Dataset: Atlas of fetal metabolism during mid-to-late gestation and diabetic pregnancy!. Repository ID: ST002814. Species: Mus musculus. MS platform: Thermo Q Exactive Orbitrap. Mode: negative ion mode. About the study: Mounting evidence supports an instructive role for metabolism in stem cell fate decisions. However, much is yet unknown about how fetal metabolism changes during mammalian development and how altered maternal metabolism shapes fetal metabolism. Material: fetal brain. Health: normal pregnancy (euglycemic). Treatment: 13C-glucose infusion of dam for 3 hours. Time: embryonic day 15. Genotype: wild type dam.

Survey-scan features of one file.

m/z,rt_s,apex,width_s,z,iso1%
326.8502,1198,7.0e4,31,-,-
210.9249,1198,6.2e4,35,-,-
304.8684,1198,5.4e4,31,-,-
278.8765,1198,3.1e4,31,-,-
360.8240,1198,2.7e4,35,-,-
448.7882,1198,2.6e4,21,-,-
320.8329,1198,2.3e4,28,-,-
192.9145,1198,1.6e4,38,-,-
256.8622,1198,1.4e4,17,-,-
364.8470,1198,1.4e4,24,-,-
182.9885,1201,8.0e4,91,-,-
182.9382,1201,6.1e4,31,-,-
282.9020,1201,2.4e4,38,-,-
386.8252,1201,1.4e4,21,-,-
408.8063,1201,1.3e4,18,-,-
270.8921,1205,6.0e4,38,-,-
366.8426,1205,2.6e4,28,-,-
250.9177,1205,2.5e4,38,-,-
222.9097,1205,2.4e4,28,-,-
344.8506,1205,2.2e4,59,-,-
392.8325,1205,1.7e4,49,-,-
432.8141,1205,1.6e4,32,-,-
310.8840,1205,1.5e4,45,-,-
292.8740,1205,1.3e4,46,-,-
244.9048,1208,1.1e5,53,-,-
310.8764,1208,5.9e4,49,-,-
238.8880,1208,5.1e4,53,-,-
370.8512,1208,3.0e4,56,-,-
330.8586,1208,2.6e4,53,-,-
327.9838,1208,1.7e4,56,-,-
304.8595,1208,1.7e4,46,-,-
322.8698,1208,1.3e4,42,-,-
288.8942,1212,2.8e4,176,-,-
182.9559,1215,7.3e4,66,-,-
182.9811,1215,2.4e4,31,-,-
350.8685,1215,1.7e4,67,-,-
118.9500,1226,1.5e4,179,-,-
300.9156,1226,1.3e4,156,-,-
260.9227,1226,1.3e4,149,-,-
171.9587,1229,1.3e4,186,-,-
266.9283,1233,2.2e4,156,-,-
183.0291,1236,5.8e4,21,-,-
140.9766,1243,9.1e4,186,-,-
182.9964,1243,2.7e4,66,-,-
200.9561,1247,5.7e4,163,-,-
336.8668,1247,2.7e4,196,-,-
78.9575,1247,1.6e4,244,-,-
276.9251,1250,1.7e4,156,-,-
224.9144,1250,1.6e4,165,-,-
276.9004,1254,2.3e4,155,-,-
316.8913,1257,1.3e4,163,-,-
206.9485,1261,6.5e4,179,-,-
254.9181,1264,1.5e5,172,-,-
134.9840,1264,6.1e4,166,-,-
294.9105,1264,4.3e4,155,-,-
94.9819,1264,1.3e4,45,-,-
184.9892,1268,2.4e4,17,-,-
158.9425,1268,1.9e4,176,-,-
184.8925,1278,2.0e4,69,-,-
388.8523,1278,1.4e4,180,-,-
354.8773,1282,6.2e4,172,-,-
306.8962,1282,1.9e4,155,-,-
120.9707,1285,1.9e5,481,-,-
160.9633,1288,2.3e4,166,-,-
330.9205,1288,2.0e4,182,-,-
255.9176,1292,1.8e4,156,-,-
300.9032,1292,1.3e4,175,-,-
234.9437,1299,3.3e4,159,-,-
376.8591,1299,3.1e4,175,-,-
176.9406,1299,2.3e4,159,-,-
296.8815,1299,1.6e4,190,-,-
142.9616,1303,1.6e4,159,-,-
314.8848,1306,9.4e4,179,-,-
178.9742,1306,2.7e4,163,-,-
288.0693,1306,1.3e4,155,-,-
332.8950,1309,4.2e4,175,-,-
76.9898,1309,1.3e4,183,-,-
315.8842,1313,1.6e4,182,-,-
173.9687,1313,1.3e4,159,-,-
252.9429,1316,2.4e4,152,-,-
234.9316,1316,1.8e4,172,-,-
194.9511,1320,1.2e5,159,-,-
184.9524,1320,2.0e4,160,-,-
292.9153,1320,1.8e4,149,-,-
194.9631,1320,1.6e4,153,-,-
370.8916,1320,1.3e4,145,-,-
154.9582,1323,5.8e4,166,-,-
184.9319,1323,2.7e4,85,-,-
372.8749,1323,1.9e4,152,-,-
254.9298,1323,1.8e4,153,-,-
154.9707,1326,3.4e4,160,-,-
232.9484,1326,2.0e4,156,-,-
328.8866,1326,1.5e4,149,-,-
348.8599,1326,1.3e4,100,-,-
182.9907,1330,7.6e4,35,-,-
152.9820,1330,2.5e4,159,-,-
185.0262,1330,2.2e4,52,-,-
212.9492,1330,1.8e4,159,-,-
256.9150,1330,1.3e4,155,-,-
251.9462,1333,2.6e4,176,-,-
